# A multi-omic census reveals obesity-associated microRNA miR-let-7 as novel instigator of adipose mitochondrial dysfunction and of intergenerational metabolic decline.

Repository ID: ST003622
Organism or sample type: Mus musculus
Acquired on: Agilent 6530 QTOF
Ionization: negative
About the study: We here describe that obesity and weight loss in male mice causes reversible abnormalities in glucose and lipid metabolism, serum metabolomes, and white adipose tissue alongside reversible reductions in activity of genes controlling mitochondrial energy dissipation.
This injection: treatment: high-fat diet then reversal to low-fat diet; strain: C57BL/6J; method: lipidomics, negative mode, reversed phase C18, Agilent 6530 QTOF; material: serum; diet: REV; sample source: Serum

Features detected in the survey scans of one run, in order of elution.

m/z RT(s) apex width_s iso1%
161.047 288 2.5e3 9 -
335.219 288 2.4e3 18 -
483.142 288 2.2e3 7 -
297.152 288 2.1e3 7 -
105.018 288 2.0e3 7 -
242.067 288 1.9e3 7 -
339.199 288 1.9e3 8 -
146.982 288 1.7e3 7 -
361.129 288 1.7e3 7 -
435.184 288 1.6e3 6 -
493.373 288 1.6e3 5 -
321.215 288 1.6e3 8 -
449.003 288 1.6e3 4 -
156.029 288 1.6e3 7 -
425.257 288 1.6e3 7 -
391.179 288 1.5e3 4 -
195.996 288 1.5e3 6 -
583.384 288 1.4e3 4 -
94.987 288 1.4e3 3 -
417.035 288 1.4e3 9 -
104.035 288 1.4e3 5 -
770.553 288 1.4e3 15 -
455.014 288 1.3e3 6 -
490.280 288 1.3e3 13 -
574.445 288 1.3e3 5 -
869.583 288 1.2e3 5 -
349.128 288 1.2e3 5 -
129.053 288 1.2e3 9 -
249.151 288 1.1e3 7 -
473.277 288 1.1e3 17 -
814.865 288 1.1e3 2 -
174.003 289 3.3e3 8 -
297.085 289 3.2e3 7 -
387.219 289 3.1e3 7 -
363.250 289 3.0e3 8 32
538.997 289 2.9e3 7 -
276.993 289 2.8e3 9 -
101.020 289 2.6e3 5 -
209.006 289 2.6e3 7 -
118.970 289 2.6e3 6 -
197.963 289 2.6e3 9 -
401.233 289 2.3e3 5 -
382.136 289 2.1e3 5 -
376.179 289 2.1e3 9 -
377.098 289 1.9e3 7 -
621.001 289 1.9e3 6 -
220.083 289 1.8e3 9 -
363.325 289 1.7e3 7 -
203.028 289 1.6e3 7 -
363.140 289 1.6e3 7 -
169.063 289 1.3e3 9 -
200.055 289 1.2e3 5 -
633.033 289 1.2e3 3 -
868.559 289 1.2e3 5 -
573.386 289 1.2e3 4 -
820.556 289 1.2e3 6 -
581.445 289 1.2e3 11 -
1440.856 289 1.2e3 5 77
521.381 289 1.1e3 37 -
347.149 289 2.4e3 7 -
627.018 289 2.2e3 8 -
210.042 289 2.0e3 6 -
1051.567 289 1.8e3 18 -
403.127 289 1.7e3 6 -
545.416 289 1.7e3 4 -
110.977 289 1.6e3 5 -
253.140 289 1.4e3 2 -
415.301 289 1.4e3 3 -
713.503 289 1.4e3 5 -
402.146 289 1.2e3 5 -
776.557 290 1.5e3 6 -
529.456 290 1.3e3 12 -
160.976 290 1.3e3 11 -
338.227 290 1.2e3 5 -
361.233 290 1.2e3 7 -
284.033 290 1.2e3 4 -
100.040 290 1.1e3 12 -
180.973 290 1.1e3 13 -
421.155 290 3.4e3 9 -
795.540 290 1.9e3 6 -
821.539 290 1.8e3 4 60
280.103 290 1.5e3 9 -
391.183 290 1.4e3 3 -
403.006 290 1.2e3 18 -
269.090 291 2.2e3 23 -
113.989 291 2.0e3 13 -
579.418 291 1.5e3 15 -
203.032 291 1.3e3 8 -
426.367 291 1.2e3 15 -
325.310 291 2.4e3 13 -
672.522 291 1.8e3 6 56
134.048 291 1.6e3 11 -
415.306 291 1.4e3 40 -
1002.567 292 1.9e3 12 53
794.546 292 1.2e3 8 -
765.534 292 1.2e3 5 -
949.602 292 1.1e3 6 -
850.561 293 1.9e3 14 -
1647.990 293 1.6e3 14 -
254.220 293 1.4e3 19 -
792.858 293 1.3e3 10 -
520.908 293 1.2e3 4 -
475.211 293 2.0e3 24 -
431.175 293 1.1e3 2 -
826.561 294 2.6e3 9 66
1036.566 294 1.4e3 7 60
138.022 294 1.4e3 6 -
425.363 294 3.6e3 25 -
954.566 294 3.2e3 7 48
766.530 295 2.2e3 9 -
575.432 295 1.7e3 14 -
224.026 295 2.9e3 11 -
717.565 295 1.7e3 6 -
737.510 296 2.9e3 7 44
1004.581 296 2.4e3 9 50
283.032 296 2.1e3 14 -
351.327 296 1.1e3 5 -
744.561 296 3.2e3 7 53
780.559 296 2.8e3 7 49
915.597 297 1.1e3 3 -
352.213 298 2.0e3 25 -
895.573 298 1.9e3 7 -
285.181 298 1.7e3 12 -
138.020 298 1.3e3 10 -
157.083 298 1.1e3 7 -
994.578 298 2.4e3 6 63
319.229 298 1.2e3 3 -
971.579 299 3.2e3 7 -
253.035 299 1.8e3 5 -
762.572 299 1.3e3 4 -
1110.584 299 1.5e3 8 68
280.235 299 1.1e3 40 -
1028.582 300 3.1e3 7 68
702.545 300 1.8e3 7 -
1022.566 300 1.5e3 7 68
1052.580 300 2.0e3 7 44
972.574 300 1.1e3 14 -
828.574 301 3.4e3 6 53
570.509 301 2.8e3 7 52
445.367 301 1.2e3 3 -
253.144 301 1.2e3 5 -
1051.568 301 1.2e3 4 -
227.201 302 2.2e3 14 -
309.177 302 2.2e3 14 -
335.035 302 1.7e3 5 -
319.231 302 1.5e3 17 -
426.362 302 1.2e3 5 -
387.218 302 1.1e3 4 -
538.483 302 1.9e3 7 -
877.576 302 1.3e3 4 -
439.379 303 2.0e3 16 -
852.572 303 2.5e3 12 55
101.002 303 2.3e3 12 -
1062.586 303 2.2e3 4 60
577.446 303 2.1e3 7 43
520.911 304 1.6e3 5 -
202.032 304 1.3e3 11 -
1138.571 304 1.2e3 5 71
431.187 304 1.1e3 4 -
409.311 304 3.1e3 27 39
568.494 304 2.1e3 6 -
1056.571 304 1.8e3 5 57
718.484 304 1.2e3 6 -
761.587 305 2.1e3 7 -
726.935 305 1.3e3 4 -
579.419 305 1.2e3 9 -
155.003 305 3.1e3 9 -
736.494 305 2.7e3 6 -
688.492 305 1.9e3 6 46
171.134 305 1.8e3 84 -
186.039 305 1.6e3 52 -
902.588 305 1.4e3 10 -
799.552 305 1.2e3 7 59
337.235 306 3.1e3 86 -
297.084 306 1.8e3 9 -
694.483 306 1.1e3 6 -
1656.140 306 2.0e3 4 98
365.265 306 1.6e3 47 -
671.473 306 1.1e3 6 -
901.586 307 3.2e3 9 -
135.030 307 2.0e3 15 -
449.151 307 1.7e3 23 -
156.028 307 1.3e3 17 -
581.448 307 1.3e3 6 41
821.574 307 1.2e3 7 -
779.543 307 1.2e3 9 -
832.575 307 1.3e3 7 -
212.097 307 1.3e3 7 -
1480.890 308 1.8e3 8 91
203.030 308 1.4e3 17 -
616.496 308 1.4e3 5 53
236.972 309 2.2e3 11 -
878.585 310 1.6e3 4 -
778.541 310 2.2e3 9 -
728.558 311 1.3e3 8 55
880.572 311 1.1e3 7 58
784.589 311 1.1e3 9 -
1670.137 311 2.2e3 6 110
232.975 311 1.1e3 13 -
855.582 312 1.5e3 9 -
